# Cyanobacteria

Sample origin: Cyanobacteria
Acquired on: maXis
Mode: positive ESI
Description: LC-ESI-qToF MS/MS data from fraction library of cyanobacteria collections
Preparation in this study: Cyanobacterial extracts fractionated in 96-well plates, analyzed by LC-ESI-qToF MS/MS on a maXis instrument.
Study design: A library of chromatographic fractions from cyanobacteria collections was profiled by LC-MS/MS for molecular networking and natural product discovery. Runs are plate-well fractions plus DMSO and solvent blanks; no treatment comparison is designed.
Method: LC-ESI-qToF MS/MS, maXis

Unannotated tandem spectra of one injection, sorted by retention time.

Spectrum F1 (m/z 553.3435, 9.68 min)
strong (>30%): 551.8336 551.6396 551.4671 551.4083 551.3504 550.8757 550.6082 550.3854 544.8855 543.3839 507.5453 505.0333 495.3842 487.3118 472.9141 471.9063 463.2785 417.2342 411.2721 283.3041 273.2130 252.7851 232.1248 178.0445 158.9646

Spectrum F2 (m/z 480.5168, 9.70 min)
strong (>30%): 478.2691 477.4252 477.2991 421.3087 417.2623 410.2998 381.1916 258.2050 256.2981 252.2599 228.2594 123.8531 112.1255

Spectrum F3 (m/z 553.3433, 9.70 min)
strong (>30%): 551.8192 551.6176 551.3812 551.3331 550.5905 550.3710 549.9509 543.3857 532.3370 517.3926 510.3059 475.3924 475.3577 388.8841 349.4170 313.2012 299.0864 294.9400 288.9218 272.1908 261.1328 249.1563 214.1497 200.8589 193.1197 169.0996

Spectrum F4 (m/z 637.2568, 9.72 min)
strong (>30%): 606.2742 605.2780 574.2480 573.2529 546.2551 545.2542 535.2667
medium (5-30%): 635.4272 635.3878 633.4020 575.2493 563.2614 562.2684 547.2617 536.2750 503.2462 500.4552 473.2127 459.2227 430.9164 362.9290 362.2096 329.2346 318.1801 226.9522 173.1319 158.9628 119.0874

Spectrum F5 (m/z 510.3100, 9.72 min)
strong (>30%): 508.5829
medium (5-30%): 508.3741 507.8794 507.8143 507.3612 507.1418 489.5284 481.7312 467.3006 449.7113 444.2335 441.3232 435.2407 423.3169 413.2614 373.2129 318.8012 306.8976 303.8062 298.7115 291.2233 247.0938 232.1279 226.9504 199.0749 185.1318 180.9747 95.0827

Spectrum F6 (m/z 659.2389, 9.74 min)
strong (>30%): 629.2664 628.2622 542.2271 528.2075 527.2054 509.1954
medium (5-30%): 657.4252 657.4050 657.3748 631.2790 630.2692 627.2519 596.2400 595.2365 585.2427 581.2091 571.2610 569.2584 568.2460 567.2384 545.2441 543.2299 541.2214 524.2149 513.2273 510.1984 402.0817 226.9473

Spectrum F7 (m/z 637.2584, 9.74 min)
strong (>30%): 605.2735 573.2479 546.2559 545.2542
medium (5-30%): 606.2761 577.2791 574.2565 565.2629 564.2689 563.2638 547.2594 536.2692 535.2705 517.2527 504.2425 503.2349 487.2075 486.2400 486.1985 460.2224 459.2156 226.9515
weak (<5%): 607.2723 549.2668 548.2612 514.2350 491.2556 444.2313

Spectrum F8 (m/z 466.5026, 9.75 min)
strong (>30%): 464.9928 464.3722 463.3379 463.3036 444.3210 423.2140 421.2839 397.2321 361.2213 349.2755 341.1964 340.0909 338.1925 332.8197 329.2410 306.8520 298.2711 283.0559 270.2406 265.9624 243.2113 242.2843 242.2083 214.2603 214.1780 201.1607 191.0071 132.8954

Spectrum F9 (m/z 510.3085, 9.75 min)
strong (>30%): 508.5795
medium (5-30%): 508.4523 508.2039 507.3632 506.4872 499.3505 486.3496 441.3369 314.1667 306.8927 291.1687 226.9564
weak (<5%): 507.8540 507.3273 507.2488 502.5224 466.2424 465.2503 462.8540 442.8698 413.2677 393.2877 369.3529 333.2301 301.1720 298.6768 253.1582 238.9073

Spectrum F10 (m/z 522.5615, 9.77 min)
strong (>30%): 520.5820 520.4503 520.3928 520.3459 519.5125 519.3967 519.3356 505.3274 489.3381 488.8310 488.3451 462.2544 455.3618 455.3194 431.3832 415.7104 406.2742 388.8480 385.1683 373.1562 288.9282 252.8763 251.1514 241.0341 211.1257 196.1177 184.8905 178.1344

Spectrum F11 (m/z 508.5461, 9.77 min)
strong (>30%): 506.3026 505.4554 505.3551 499.8489 469.3712 466.7019 465.2113 460.1773 414.7817 413.2643 373.7139 373.2139 354.2091 336.3065 329.0040 317.1222 305.8521 287.2023 282.3096 270.3123 256.2896 252.1679 226.9475 211.0621 177.1107 165.0226 158.9593 90.9771

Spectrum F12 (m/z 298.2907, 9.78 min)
strong (>30%): 271.9771 197.1223 184.8851 115.9826 111.1206 95.9675
medium (5-30%): 296.1883

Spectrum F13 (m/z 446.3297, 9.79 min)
strong (>30%): 444.6729 444.2702 444.2324 443.2976 430.3586 429.3807 426.3388 406.3382 400.9773 393.3470 387.1117 386.3381 318.2464 298.2673 295.2369 278.1022 240.1420 226.9536 214.1769 198.1938 159.1123

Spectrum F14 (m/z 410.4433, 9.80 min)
strong (>30%): 408.3818 394.3653 393.3661 385.9966 385.8950 371.1595 367.0804 359.2493 345.1553 343.1433 341.2365 327.2707 309.2646 278.1686 271.7670 269.1880 245.8654 219.1787 217.2122 215.2574 211.1488 210.1985 187.1513 176.0027 161.1344 139.9278 137.1382 129.0713

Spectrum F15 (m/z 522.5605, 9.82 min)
strong (>30%): 520.5819 520.4613 520.3358 519.4058 519.3611 507.8315 503.5043 489.3472 488.3353 467.6743 456.1736 413.2602 411.2796 324.2532 320.8634 312.0715 298.2058 279.0924 270.3106 268.3042 252.8768 239.2303 225.1855 188.1574 188.0319 184.8899 183.0094 106.9851

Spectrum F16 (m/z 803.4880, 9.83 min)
strong (>30%): 413.2644
medium (5-30%): 669.4211 596.8547 519.2408 498.9021 493.2951 465.2245 444.8581 423.2958 420.3368 416.7784 414.2634 400.9094 389.3047 372.9336 341.1523 301.1858 301.1409 287.1586 262.9043 243.9379 226.9483 217.7642 198.1323 185.1369 177.0896 149.0988 120.8878

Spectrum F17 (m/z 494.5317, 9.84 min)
strong (>30%): 492.5529 226.9508
medium (5-30%): 492.4034 492.3172 491.8144 484.2647 474.3055 458.3073 453.3449 451.3569 437.4575 429.1108 425.1338 419.7430 410.0714 409.3625 407.0747 386.3349 385.1857 362.9229 356.9088 331.3958 301.8988 288.9240 270.3140 242.2875 235.0300 184.8913

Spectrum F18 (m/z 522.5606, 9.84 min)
strong (>30%): 520.5720 520.3848 516.1955 505.7638 485.3646 485.2900 479.1764 453.1712 438.9989 431.8896 405.2258 389.3015 385.1857 382.3671 355.3503 351.2731 335.2214 320.8912 320.8663 303.1622 283.1909 271.3222 268.2694 264.1718 254.1385 226.9548 184.8877 179.1433

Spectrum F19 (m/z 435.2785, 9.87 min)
strong (>30%): 335.2198
medium (5-30%): 433.2879 421.3339 391.3127 371.1558 366.2052 337.2367 336.2252 329.2794 327.2099 322.2127 320.8658 293.0979 291.2353 291.1625 282.1500 276.2049 275.1938 274.1949 252.8771 236.1885 235.1608 230.2008 208.2189 203.0878 184.8908 182.0097 177.0503

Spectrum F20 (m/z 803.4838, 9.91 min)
strong (>30%): 414.2654 413.2651
medium (5-30%): 723.7990 687.7723 667.3944 657.3815 651.4203 603.1871 602.4152 597.8375 455.2817 435.3118 431.2787 430.9333 415.2687 410.4708 365.2379 352.8962 335.2180 301.1378 228.9520 226.9519 214.8055 207.1030
weak (<5%): 573.3274 528.7617 392.3018 362.9272

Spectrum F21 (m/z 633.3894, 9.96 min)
strong (>30%): 631.4538 430.9165 362.9257 226.9510 158.9641
medium (5-30%): 630.8869 630.3963 605.2752 574.4282 574.2469 566.8790 563.2817 549.3392 515.0908 498.8899 492.2480 460.2373 459.4778 387.2804 363.9229 360.8922 301.1408 288.9283 288.1745 266.0921 242.9288 216.9280 139.0700

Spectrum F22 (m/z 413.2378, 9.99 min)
strong (>30%): 411.4712 410.4722 371.1646
medium (5-30%): 411.3038 410.2624 396.3708 395.3644 376.1607 373.1546 343.1287 331.3073 299.2346 251.1293 219.1670 218.9150 213.1575 191.1429 188.1600 175.9684 175.1668 165.1223 162.9025 159.1226 143.0868 139.1521 123.1187 109.0990 107.0859

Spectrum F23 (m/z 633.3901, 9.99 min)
strong (>30%): 535.2589 496.3137 432.8393 430.9169 417.4691 362.9264 337.2158 320.1202 294.9377 226.9514 180.1130 158.9635 146.1128
medium (5-30%): 592.0750 565.1602 561.3536 545.2568 508.2887 506.2852 499.2084 498.8994 438.7716 363.9220 357.1703 313.2747 232.0637 227.9501 154.0871

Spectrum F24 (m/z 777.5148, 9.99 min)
strong (>30%): 774.8832 545.2885 456.8578 446.9167 430.9378 430.8956 413.2551 396.1458 313.1690 235.1356 226.9472 226.7918 194.1218 182.0145 158.9593
medium (5-30%): 775.5776 706.4656 619.2197 586.3220 444.7947 410.3193 388.2520 387.2723 363.8582 362.9287 319.1489 223.0880 174.9378

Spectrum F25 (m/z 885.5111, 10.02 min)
strong (>30%): 495.2972 413.2655
medium (5-30%): 497.3065 496.3004 495.5631 494.5653 414.2671
weak (<5%): 513.3090 496.5651 415.2706 411.4709 410.4690

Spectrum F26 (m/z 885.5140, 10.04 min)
strong (>30%): 496.3009 495.2987 413.2643
medium (5-30%): 720.1415 566.8889 543.8449 497.3087 496.5760 495.5671 494.5619 430.9084 410.4787 362.2622 256.9594 245.1174
weak (<5%): 865.6119 813.9583 805.4586 587.7402 550.4595 550.3568 534.2624 533.2969 522.5610 496.8616 451.3726 429.1917 227.1459

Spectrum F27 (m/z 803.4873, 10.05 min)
strong (>30%): 413.2665
medium (5-30%): 467.5386 466.5294 466.1437 415.2710 414.2695 411.4695 186.7788
weak (<5%): 754.5391 733.5259 669.4728 666.4949 663.4261 561.4202 498.9023 463.1538 432.2851 412.4146 412.3123 376.8793 345.0745 343.1328 327.9727 301.1423 300.2713 226.9511 174.0914 146.1226

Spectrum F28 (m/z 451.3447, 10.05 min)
strong (>30%): 414.2691 413.2643
medium (5-30%): 449.3877 414.3052 382.3229 371.0568 366.2959 339.3427 338.3352 325.3221 321.8533 285.1759 268.8522 253.2311 135.1115 114.0917 109.0617

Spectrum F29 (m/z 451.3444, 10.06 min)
strong (>30%): 413.2691
medium (5-30%): 449.3197 449.2691 448.2827 444.1378 431.1245 414.3052 414.2688 413.3336 410.2726 402.9413 398.3368 385.8927 384.1979 350.8142 344.2331 339.3384 338.8453 338.3436 336.1546 323.2624 320.8589 316.9817 301.8882 243.9480 234.1489 225.0698 158.9875

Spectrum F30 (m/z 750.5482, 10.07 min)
strong (>30%): 414.2699 413.2663
medium (5-30%): 415.2690 360.3201 301.1403
weak (<5%): 747.8470 746.8502 729.4312 711.4005 710.3892 709.3818 685.4616 492.5323 466.5490 433.2758 423.7600 422.2988 413.2083 412.2501 411.6523 410.4782 361.3160 289.2440 269.7997 227.1844 193.1672 148.0296 98.0592

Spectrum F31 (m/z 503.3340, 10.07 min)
strong (>30%): 501.3843 500.5212 483.3627 464.3465 458.8354 457.3617 445.7288 439.2696 439.1611 435.2581 428.2781 417.3406 396.9716 367.3222 339.6847 335.2175 333.1948 320.8710 305.1193 284.1225 279.1955 227.9540 226.9516 192.0790 186.8909 184.8956 175.1596 140.9945

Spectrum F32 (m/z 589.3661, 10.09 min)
strong (>30%): 587.5529 587.3912 543.3680 525.2352 517.3348 503.2377 463.2633 452.3798 451.3738 435.2910 389.1557 372.2009 371.1596 347.8014 344.2440 320.8601 306.1385 282.1801 276.1818 269.1367 260.1274 250.1952 249.1787 249.1540 194.1281 184.8887 158.9648 82.0206

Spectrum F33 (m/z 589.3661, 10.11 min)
strong (>30%): 587.5543 587.4140 538.3229 520.8024 517.3521 495.3015 478.8831 447.3679 403.3121 385.1903 361.3389 358.2399 333.1759 320.8760 310.3060 305.2438 277.9469 275.1802 270.2376 253.1015 252.8781 249.1815 213.0534 184.8978 171.1216 158.9646 156.1321 130.9845

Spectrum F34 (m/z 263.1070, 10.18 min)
strong (>30%): 261.1309
medium (5-30%): 245.1802 95.9112
weak (<5%): 261.2650 258.0743 253.9150 242.8673 236.1199 219.1117 205.1548 182.8887 178.8768 154.9880

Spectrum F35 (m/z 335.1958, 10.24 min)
strong (>30%): 321.3127 303.3080 282.2794
medium (5-30%): 313.2006 306.8899 294.2427 235.0959 233.2231 229.0691 225.0838 213.8320 212.1911 207.2143 202.9964 198.1797 184.1662 184.1119 167.1743 165.1759 156.1441 135.1146 134.9957 128.1077 121.0999 111.1161 111.0805 107.0863 100.0752

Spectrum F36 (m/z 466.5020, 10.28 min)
strong (>30%): 463.7789 451.4525 434.2026 432.2682 427.2729 426.1377 425.2960 424.4428 364.2418 362.1938 330.2578 326.2691 324.8446 274.2299 255.7197 255.1504 251.1105 250.8582 228.2086 226.9505 225.9117 212.1390 195.0324 180.1000 161.0284 158.9694 154.1316 147.1177

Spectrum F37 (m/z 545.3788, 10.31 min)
strong (>30%): 543.4634 543.3945 542.3228 528.3946 510.8354 510.3497 507.3376 501.3134 489.1924 477.3894 477.3155 419.2784 368.8132 350.1718 341.1150 301.2267 293.1547 237.1477 226.9626 207.1512 184.8914 180.0411 177.1079 158.9667 146.1151 105.0405 90.9844 56.8950

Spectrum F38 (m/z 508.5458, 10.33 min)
strong (>30%): 506.5640 506.5279 506.4064 505.3096 469.3465 468.3663 444.5018 440.3537 439.3312 439.1484 424.1237 414.7769 412.8959 392.2744 371.1604 361.8081 353.0160 325.1500 311.0286 284.3251 256.2953 254.2905 239.2552 226.9518 207.1374 183.0957 175.1487 137.0567

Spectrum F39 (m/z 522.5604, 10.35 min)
strong (>30%): 520.5801 520.4601 520.2598 519.5739 519.4039 519.3298 481.3427 480.3608 458.3318 455.3459 441.9506 426.2208 388.8543 386.8504 385.8790 385.1145 320.8627 319.8931 313.1697 271.3175 270.3138 252.8769 251.1993 234.1424 208.1010 193.8091 185.8853 165.0894

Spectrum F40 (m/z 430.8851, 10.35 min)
strong (>30%): 429.3740 226.9507
medium (5-30%): 429.3134 411.3647 298.8733 294.8890 227.9538 226.9992 213.1609 199.1434 197.1339 184.8931 159.1134 158.9654 141.0699 135.1163 118.8855 95.0816
weak (<5%): 429.2459 428.3639 428.2222 269.1854 245.1857 157.0959 148.1190 145.0998 123.1212 107.0510

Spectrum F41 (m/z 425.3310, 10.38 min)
strong (>30%): 413.0573 411.3694 409.4092 405.3805 385.2272 360.3179 357.2007 357.1427 344.1804 335.0562 334.0406 288.9149 275.1799 269.8057 234.0386 229.1597 220.1759 218.9198 217.8963 211.1519 199.1589 197.0219 174.0100 159.1200

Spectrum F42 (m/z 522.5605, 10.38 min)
strong (>30%): 520.5812 520.2797 519.5591 519.3587 487.2892 460.8610 437.2352 430.9124 407.2578 405.7692 397.2956 388.8526 373.2027 339.0824 320.9042 320.8636 316.8390 306.3223 270.3192 269.2209 269.0969 252.8775 186.8903 185.9094 184.9853 184.8879 180.0921 160.9704

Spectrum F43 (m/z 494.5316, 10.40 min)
strong (>30%): 492.5493 492.3911 425.3605 362.9241 294.9376 270.3151 242.2821 226.9523 158.9601
medium (5-30%): 491.4455 465.7867 411.1865 372.1920 357.1538 345.3662 270.2460

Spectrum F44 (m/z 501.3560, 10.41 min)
strong (>30%): 226.9516
medium (5-30%): 499.3464 498.3863 498.3418 487.3196 473.3157 458.9445 435.1194 423.2955 391.3244 388.8499 375.2388 375.2030 366.0861 362.9210 321.8693 320.8715 319.1525 294.9464 249.1182 245.1265 200.1513 184.8897 158.9668 155.0718

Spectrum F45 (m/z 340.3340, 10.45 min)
strong (>30%): 338.3434 321.3163
medium (5-30%): 304.3108 303.3062 301.2135 298.2987 285.8350 251.2684 233.2265 223.2369 223.2055 212.2349 212.1977 212.0523 209.1844 207.2118 206.2018 195.1632 192.1695 189.1223 184.8898 171.1032 168.9909 167.1411 151.0712 149.1406 139.1147 109.1060

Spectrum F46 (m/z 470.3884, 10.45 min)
strong (>30%): 270.2433
medium (5-30%): 467.5383 298.2758 288.2521 271.2462 227.1987 106.0887
weak (<5%): 468.8028 468.5431 467.2916 464.3281 452.4132 427.2974 289.2678 272.2477 260.9013 260.2227 242.2128 228.2049 226.2187 132.8656 65.9279

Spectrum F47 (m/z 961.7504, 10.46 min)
strong (>30%): 492.4008
medium (5-30%): 496.3010 495.5729 494.5667 494.4037 493.4048 362.9195 270.2431 226.9485 158.9664
weak (<5%): 898.5728 893.4201 869.3398 566.2922 534.2809 524.8427 496.5735 495.4017 473.9312 412.3904 362.2244 324.0026 305.1741 285.8215 271.2433 262.9302 244.2179 159.0824

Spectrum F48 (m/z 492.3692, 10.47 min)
strong (>30%): 270.2438
medium (5-30%): 298.2754 271.2455 270.3164 242.2106
weak (<5%): 326.3101 288.9265 272.2480 252.2221 243.2164 242.2836 226.2174

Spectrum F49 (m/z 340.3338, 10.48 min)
strong (>30%): 338.3417
medium (5-30%): 338.1124 323.3369 321.3860 321.3179 320.2703 287.9992 283.2739 254.2457 240.2317 226.2202 224.2401 219.2175 216.9224 209.1817 205.1859 200.8674 184.1690 181.1621 160.1284 153.1230 152.1445 149.1379 128.1080 121.0674 105.0673 97.0938 64.0080

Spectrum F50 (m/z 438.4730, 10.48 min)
strong (>30%): 436.4870 436.3538 399.7989 399.2460 372.1610 371.1600 367.3557 360.3221 341.3548 306.9011 301.1861 289.9274 288.9388 254.8775 242.2875 240.2597 234.9042 197.1673 135.0052

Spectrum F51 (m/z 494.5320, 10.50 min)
strong (>30%): 492.4020
medium (5-30%): 492.5489 298.2713 271.2442 270.3151 270.2425 226.9492
weak (<5%): 362.9241 326.3069 299.2776 272.2496 271.3169 242.2830 242.2132
